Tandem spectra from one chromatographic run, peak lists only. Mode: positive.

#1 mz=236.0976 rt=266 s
{"ms2": [[107.0841,0.32],[107.1038,0.34],[126.0968,0.30],[150.0836,0.36],[155.1100,0.36],[167.0668,0.31],[216.0918,0.40],[227.0632,0.56],[231.0701,0.37],[236.0988,1.00]]}

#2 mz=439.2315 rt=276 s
{"ms2": [[165.0891,0.35],[167.1027,0.27],[200.1083,0.38],[249.1455,0.23],[437.2149,0.27],[437.2559,0.33],[437.2833,0.58],[437.2992,0.36],[437.3402,0.32],[439.2278,1.00]]}

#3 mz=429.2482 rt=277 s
{"ms2": [[114.0886,0.58],[149.0597,0.87],[159.0788,0.62],[163.0714,0.54],[271.1589,0.73],[298.1774,0.58],[377.2700,0.51],[395.2393,0.53],[427.2573,0.83],[429.2435,1.00]]}

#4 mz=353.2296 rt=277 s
{"ms2": [[111.0838,0.13],[111.1341,0.13],[114.0907,0.19],[125.0944,0.20],[134.0588,0.14],[149.0576,0.15],[333.1880,0.20],[334.2342,0.19],[351.2144,0.34],[353.2285,1.00]]}

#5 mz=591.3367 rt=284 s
{"ms2": [[97.0990,0.43],[227.1283,0.59],[245.1382,1.00],[261.1110,0.49],[337.1088,0.52],[401.2214,0.61],[431.2299,0.44],[571.3071,0.45],[573.3280,0.53],[588.3120,0.67]]}

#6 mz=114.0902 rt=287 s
{"ms2": [[97.0567,0.08],[114.0902,1.00]]}

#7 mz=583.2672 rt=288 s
{"ms2": [[169.0968,0.07],[267.1512,0.10],[269.1365,0.15],[337.1061,1.00],[338.1089,0.25],[339.1106,0.12],[347.1837,0.11],[523.2098,0.09],[581.3539,0.10],[583.2750,0.41]]}

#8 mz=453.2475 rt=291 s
{"ms2": [[125.0951,0.22],[163.0726,0.21],[219.1768,0.22],[227.1239,0.20],[247.0875,0.21],[300.1202,0.20],[434.2847,0.19],[451.2610,0.35],[451.3596,0.21],[453.2470,1.00]]}

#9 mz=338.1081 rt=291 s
{"ms2": [[95.0809,0.10],[97.0626,0.10],[135.0759,0.16],[167.1054,0.18],[171.0835,0.11],[205.0821,0.11],[277.1037,0.11],[296.1491,0.11],[327.6610,0.11],[338.1096,1.00]]}

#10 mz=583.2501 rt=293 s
{"ms2": [[267.1578,0.06],[275.1250,0.03],[335.1804,0.03],[335.2228,0.05],[337.1049,1.00],[337.2312,0.04],[338.1086,0.21],[347.1862,0.03],[581.2974,0.11],[581.3510,0.04]]}

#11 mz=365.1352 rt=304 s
{"ms2": [[81.0704,0.08],[87.0474,0.08],[111.0545,0.07],[149.0601,0.07],[171.0833,0.07],[247.2842,0.09],[307.1652,0.08],[314.1583,0.09],[346.2446,0.09],[365.1365,1.00]]}

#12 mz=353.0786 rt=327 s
{"ms2": [[85.0963,0.35],[145.0994,0.33],[175.1110,0.39],[175.1304,0.50],[179.1401,0.32],[211.0719,0.31],[237.1499,0.35],[317.2065,0.39],[342.0096,0.33],[353.0820,1.00]]}

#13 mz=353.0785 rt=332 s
{"ms2": [[105.0340,0.27],[128.0335,0.27],[135.0850,0.26],[143.0878,0.27],[149.0674,0.28],[165.1249,0.30],[211.0949,0.25],[337.2382,0.30],[351.2863,0.28],[353.0781,1.00]]}

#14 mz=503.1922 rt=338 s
{"ms2": [[99.0429,0.04],[105.0325,0.13],[149.0593,1.00],[150.0626,0.13],[193.0867,0.21],[194.0880,0.03],[195.0906,0.04],[245.1915,0.03],[293.1032,0.15],[337.1298,0.08]]}

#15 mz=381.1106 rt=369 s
{"ms2": [[97.0647,0.10],[139.0344,0.09],[149.1307,0.10],[170.1385,0.11],[208.0765,0.10],[221.1621,0.10],[271.1550,0.17],[271.1772,0.10],[363.3343,0.18],[381.1104,1.00]]}

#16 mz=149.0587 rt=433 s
{"ms2": [[90.9914,0.11],[105.0340,0.28],[105.0604,0.04],[106.0304,0.11],[108.0893,0.09],[116.9672,0.12],[126.9627,0.07],[137.9509,0.11],[149.0588,1.00]]}

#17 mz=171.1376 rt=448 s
{"ms2": [[99.0448,0.63],[111.0546,0.57],[111.1174,0.60],[129.0523,0.46],[130.0637,0.59],[153.1236,0.47],[171.1392,1.00]]}

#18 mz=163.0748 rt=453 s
{"ms2": [[83.1147,0.35],[105.0322,0.36],[106.0326,0.23],[114.9552,0.13],[163.0776,1.00]]}

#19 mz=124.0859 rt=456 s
{"ms2": [[75.9317,0.12],[87.0400,0.17],[96.0995,0.11],[97.8810,0.05],[106.0736,0.13],[107.0585,0.11],[124.0852,1.00]]}

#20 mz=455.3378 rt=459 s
{"ms2": [[95.0868,0.62],[108.0811,0.46],[173.1313,0.51],[183.0966,0.46],[327.2880,0.89],[427.3635,0.46],[436.2881,0.59],[437.3582,0.61],[453.3324,0.73],[455.3410,1.00]]}

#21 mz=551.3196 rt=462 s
{"ms2": [[163.0715,0.07],[215.1754,0.08],[276.1552,0.07],[337.1022,0.10],[449.2465,0.10],[477.2387,0.11],[495.2623,0.06],[548.3774,0.07],[549.3822,0.07],[551.3198,1.00]]}

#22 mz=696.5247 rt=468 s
{"ms2": [[133.0876,0.07],[309.2785,1.00],[310.2805,0.31],[479.2974,0.07],[679.4956,0.10],[693.4207,0.09],[693.4863,0.08],[694.4012,0.07],[694.5029,0.08],[696.5282,0.55]]}

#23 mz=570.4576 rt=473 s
{"ms2": [[133.0824,0.43],[157.0647,0.23],[177.1125,0.25],[245.1366,0.21],[283.1499,0.23],[313.2744,0.20],[316.2940,0.23],[553.4263,0.44],[554.4182,0.19],[570.4564,1.00]]}

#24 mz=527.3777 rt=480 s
{"ms2": [[133.0844,0.55],[151.1083,0.47],[199.1446,0.52],[201.1628,0.51],[227.1263,1.00],[327.2003,0.46],[467.3535,0.51],[509.3924,1.00],[510.3968,0.50],[525.3671,0.52]]}

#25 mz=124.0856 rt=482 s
{"ms2": [[91.8945,0.06],[107.0641,0.06],[124.0854,1.00]]}

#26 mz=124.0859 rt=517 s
{"ms2": [[106.0450,0.04],[107.0586,0.05],[117.9801,0.05],[124.0859,1.00]]}

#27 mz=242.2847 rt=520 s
{"ms2": [[95.0501,0.09],[99.0449,0.11],[107.9635,0.12],[175.8774,0.09],[195.1370,0.12],[197.1610,0.11],[197.9209,0.08],[203.9905,0.11],[218.8651,0.09],[242.2855,1.00]]}

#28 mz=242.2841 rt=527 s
{"ms2": [[85.0633,0.08],[99.0823,0.10],[105.0340,0.07],[144.1479,0.08],[150.1323,0.07],[166.1354,0.07],[207.1338,0.10],[224.1724,0.08],[235.1338,0.07],[242.2859,1.00]]}

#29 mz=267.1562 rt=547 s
{"ms2": [[107.0461,0.19],[129.0679,0.20],[150.1297,0.19],[205.1245,0.20],[206.9506,0.15],[224.1097,0.17],[229.1129,0.16],[230.1823,0.16],[251.1785,0.16],[267.1587,1.00]]}

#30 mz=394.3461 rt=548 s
{"ms2": [[85.0999,0.10],[89.0600,0.10],[157.1027,0.10],[165.1629,0.10],[195.1213,0.15],[313.8481,0.10],[337.1140,0.14],[377.3266,0.21],[380.3238,0.11],[394.3479,1.00]]}

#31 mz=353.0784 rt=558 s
{"ms2": [[87.0493,0.21],[157.0819,0.18],[285.8140,0.24],[297.1725,0.22],[334.3158,0.19],[335.3012,0.22],[351.1312,0.24],[351.2175,1.00],[351.2578,0.18],[353.0765,0.38]]}

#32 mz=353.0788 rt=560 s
{"ms2": [[99.1160,0.24],[151.0935,0.23],[181.0875,0.22],[195.8733,0.24],[204.1436,0.23],[217.0759,0.30],[285.0013,0.25],[351.2124,0.91],[351.2796,0.29],[353.0806,1.00]]}

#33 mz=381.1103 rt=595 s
{"ms2": [[109.0649,0.88],[216.9280,0.74],[249.1097,0.78],[255.1445,0.94],[315.0995,1.00],[325.1931,0.77],[333.1997,0.83],[363.2235,0.75],[365.2265,0.74],[379.2356,0.87]]}

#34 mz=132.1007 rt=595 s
{"ms2": [[86.0947,0.79],[108.9404,0.15],[119.1444,0.03],[132.1017,1.00]]}

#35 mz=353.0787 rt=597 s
{"ms2": [[148.0836,0.12],[213.1475,0.12],[230.1390,0.37],[252.1183,0.13],[263.0671,0.14],[307.7264,0.12],[320.8278,0.12],[336.1529,0.13],[351.2116,0.19],[353.0772,1.00]]}

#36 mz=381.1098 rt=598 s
{"ms2": [[87.0400,0.37],[98.9814,0.28],[234.9631,0.27],[240.1254,0.31],[313.2043,0.27],[360.3843,0.26],[363.3149,0.37],[364.1488,0.27],[379.2360,0.35],[381.1076,1.00]]}

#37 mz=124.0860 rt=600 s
{"ms2": [[84.9613,0.24],[88.9307,0.17],[100.0343,0.19],[105.9548,0.14],[106.9437,0.07],[124.0848,1.00]]}

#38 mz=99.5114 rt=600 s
{"ms2": [[77.9939,0.06],[87.0023,1.00],[88.0034,0.20],[88.0244,0.07],[88.9421,0.07],[90.9442,0.08],[91.9651,0.06],[96.0082,0.55],[97.0093,0.21],[98.0060,0.06]]}

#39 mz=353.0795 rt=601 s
{"ms2": [[90.0630,0.16],[182.9758,0.17],[183.0807,0.16],[198.2119,0.20],[225.0218,0.19],[320.8176,0.15],[325.8754,0.14],[329.8382,0.16],[351.1781,0.14],[353.0827,1.00]]}

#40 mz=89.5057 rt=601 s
{"ms2": [[77.9962,0.12],[79.0016,0.05],[79.0163,0.04],[82.0760,0.04],[86.0038,0.04],[87.0025,1.00],[88.0043,0.03]]}

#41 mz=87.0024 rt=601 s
{"ms2": [[74.9425,0.14],[81.9338,0.13],[87.0025,1.00]]}

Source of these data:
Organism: Homo sapiens
Acquired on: maXis
Preparation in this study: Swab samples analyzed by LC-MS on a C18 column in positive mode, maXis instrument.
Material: swab, mouth
Method: C18 column, positive mode, maXis
Dataset: Surferbiome London
Keywords: surferbiome, american gut
MassIVE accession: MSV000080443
